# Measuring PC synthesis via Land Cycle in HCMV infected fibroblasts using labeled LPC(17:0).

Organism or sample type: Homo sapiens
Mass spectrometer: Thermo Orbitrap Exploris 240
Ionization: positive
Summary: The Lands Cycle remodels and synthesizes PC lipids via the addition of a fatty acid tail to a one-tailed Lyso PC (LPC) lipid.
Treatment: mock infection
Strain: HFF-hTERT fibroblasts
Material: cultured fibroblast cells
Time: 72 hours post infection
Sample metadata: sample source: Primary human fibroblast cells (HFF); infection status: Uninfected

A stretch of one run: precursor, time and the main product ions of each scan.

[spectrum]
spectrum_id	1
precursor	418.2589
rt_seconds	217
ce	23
m/z, INTENSITY [%]
53.005, 80
54.074, 91
112.114, 97
190.866, 82
223.103, 77
310.316, 100
389.235, 91

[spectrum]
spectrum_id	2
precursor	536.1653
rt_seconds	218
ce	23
m/z, INTENSITY [%]
73.049, 21
92.002, 18
107.907, 16
129.908, 17
232.292, 16
262.916, 15
281.051, 20
299.061, 100
302.083, 17
408.841, 17
415.037, 50
440.217, 16
503.108, 19

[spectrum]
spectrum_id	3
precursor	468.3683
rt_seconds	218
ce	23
m/z, INTENSITY [%]
75.884, 8
79.953, 7
104.107, 29
104.143, 10
154.935, 8
184.073, 100
245.226, 23
263.237, 25
280.264, 27
298.274, 11
423.434, 9
450.297, 22
468.369, 18

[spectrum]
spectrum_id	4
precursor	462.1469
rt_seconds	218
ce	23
m/z, INTENSITY [%]
50.313, 85
50.825, 88
54.627, 99
54.641, 86
55.788, 79
59.420, 84
74.668, 95
125.057, 91
130.266, 94
346.786, 100
362.751, 94

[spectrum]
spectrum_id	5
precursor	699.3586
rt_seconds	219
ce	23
m/z, INTENSITY [%]
79.017, 93
239.095, 100
245.025, 74
333.065, 90
344.928, 76

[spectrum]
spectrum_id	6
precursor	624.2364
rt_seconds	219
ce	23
m/z, INTENSITY [%]
87.873, 45
97.914, 44
101.120, 53
116.892, 56
202.066, 88
239.095, 100
295.102, 57
369.123, 70
475.867, 48

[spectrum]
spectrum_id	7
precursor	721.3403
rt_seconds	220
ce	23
m/z, INTENSITY [%]
80.948, 9
87.004, 5
141.985, 5
241.943, 5
361.350, 6
498.458, 6
575.246, 18
649.318, 14
721.340, 100

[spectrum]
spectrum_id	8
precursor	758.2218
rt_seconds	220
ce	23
m/z, INTENSITY [%]
80.948, 6
149.045, 6
167.056, 10
186.877, 3
202.066, 5
202.089, 5
202.238, 3
221.085, 11
225.043, 7
239.095, 21
239.108, 3
281.051, 25
295.103, 10
299.062, 100
301.730, 3
330.812, 3
341.019, 9
355.070, 32
355.423, 3
359.029, 33
369.120, 4
415.036, 39
429.088, 59
493.204, 3
503.107, 55
758.222, 7

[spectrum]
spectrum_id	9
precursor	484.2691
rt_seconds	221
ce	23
m/z, INTENSITY [%]
74.030, 36
76.874, 24
127.948, 28
145.835, 26
236.091, 24
236.727, 26
303.259, 27
363.765, 27
484.274, 100

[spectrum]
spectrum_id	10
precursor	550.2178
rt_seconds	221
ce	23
m/z, INTENSITY [%]
67.517, 82
69.822, 77
75.774, 72
103.226, 92
200.047, 84
202.122, 100

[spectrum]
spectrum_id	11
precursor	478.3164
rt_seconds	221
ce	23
m/z, INTENSITY [%]
135.852, 53
151.964, 59
202.066, 56
202.170, 54
307.381, 61
453.426, 75
478.314, 100

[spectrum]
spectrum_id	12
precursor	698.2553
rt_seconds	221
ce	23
m/z, INTENSITY [%]
80.948, 31
83.988, 26
121.909, 27
128.060, 32
221.085, 44
225.042, 37
239.095, 44
263.932, 33
295.103, 100
295.320, 26
357.804, 30
369.120, 47
436.093, 27
443.450, 31
466.188, 34
601.624, 32

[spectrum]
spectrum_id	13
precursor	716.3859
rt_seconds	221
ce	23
m/z, INTENSITY [%]
80.948, 100
82.945, 59
173.908, 66
249.771, 67
449.274, 81
653.754, 65
703.957, 61

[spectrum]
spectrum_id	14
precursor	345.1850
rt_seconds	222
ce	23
m/z, INTENSITY [%]
58.389, 47
58.926, 48
68.647, 52
69.411, 47
71.171, 46
97.581, 50
185.482, 49
202.089, 100
250.916, 52

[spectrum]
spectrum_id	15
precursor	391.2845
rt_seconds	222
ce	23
m/z, INTENSITY [%]
57.162, 100
59.729, 87
60.077, 87
60.259, 86
64.481, 95
70.684, 87
73.163, 81
78.197, 95
112.240, 91
119.476, 97
343.062, 96

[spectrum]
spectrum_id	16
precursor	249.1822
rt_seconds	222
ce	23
m/z, INTENSITY [%]
70.887, 4
86.052, 4
136.182, 4
249.183, 100

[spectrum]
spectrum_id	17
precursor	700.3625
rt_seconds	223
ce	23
m/z, INTENSITY [%]
80.948, 100
114.023, 55
175.845, 49
293.179, 58
369.126, 61
424.982, 56
586.805, 65
619.367, 53

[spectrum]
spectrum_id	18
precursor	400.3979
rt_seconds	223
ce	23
m/z, INTENSITY [%]
105.958, 92
137.866, 83
306.993, 100
322.794, 92

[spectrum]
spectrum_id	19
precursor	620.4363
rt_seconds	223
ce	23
m/z, INTENSITY [%]
95.110, 19
143.159, 18
160.155, 17
177.112, 19
184.073, 100
234.046, 19
243.220, 20
277.216, 21
404.181, 16
437.336, 17
534.826, 18
603.409, 33

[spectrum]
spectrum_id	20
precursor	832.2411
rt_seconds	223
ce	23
m/z, INTENSITY [%]
221.084, 12
239.096, 11
255.076, 7
268.195, 6
273.796, 7
281.051, 12
286.051, 7
299.063, 29
355.070, 100
359.029, 8
415.037, 10
429.089, 15
503.108, 13
646.116, 7
761.281, 7

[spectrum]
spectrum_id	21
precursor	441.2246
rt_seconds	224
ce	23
m/z, INTENSITY [%]
52.991, 4
154.041, 4
255.169, 4
441.225, 100

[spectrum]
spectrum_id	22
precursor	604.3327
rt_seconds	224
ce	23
m/z, INTENSITY [%]
69.045, 86
184.056, 86
184.073, 96
193.906, 92
297.955, 85
307.935, 90
499.012, 100

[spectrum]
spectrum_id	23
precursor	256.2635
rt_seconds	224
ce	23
m/z, INTENSITY [%]
256.263, 100

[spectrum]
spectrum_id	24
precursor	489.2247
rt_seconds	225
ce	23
m/z, INTENSITY [%]
90.973, 8
99.054, 8
113.017, 8
202.066, 12
385.662, 7
418.996, 10
489.225, 100

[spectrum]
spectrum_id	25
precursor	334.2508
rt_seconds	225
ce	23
m/z, INTENSITY [%]
101.016, 81
168.933, 85
204.027, 100
300.906, 86

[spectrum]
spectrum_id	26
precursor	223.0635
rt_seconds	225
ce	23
m/z, INTENSITY [%]
93.024, 8
119.085, 6
207.032, 10
223.064, 100

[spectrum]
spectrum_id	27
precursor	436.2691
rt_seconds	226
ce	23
m/z, INTENSITY [%]
51.052, 86
91.044, 87
224.876, 94
276.038, 100

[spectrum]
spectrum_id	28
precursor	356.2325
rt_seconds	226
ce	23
m/z, INTENSITY [%]
54.068, 6
66.013, 5
76.049, 7
91.058, 7
157.068, 7
188.831, 6
286.010, 14
287.008, 6
320.256, 100
356.232, 20

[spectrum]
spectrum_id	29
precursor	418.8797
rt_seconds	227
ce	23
m/z, INTENSITY [%]
51.019, 68
75.927, 68
105.117, 67
127.875, 72
164.210, 65
282.904, 100
350.893, 89
389.196, 72

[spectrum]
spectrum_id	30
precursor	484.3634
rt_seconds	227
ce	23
m/z, INTENSITY [%]
80.082, 90
80.942, 95
104.887, 88
174.945, 77
255.207, 100
296.257, 92
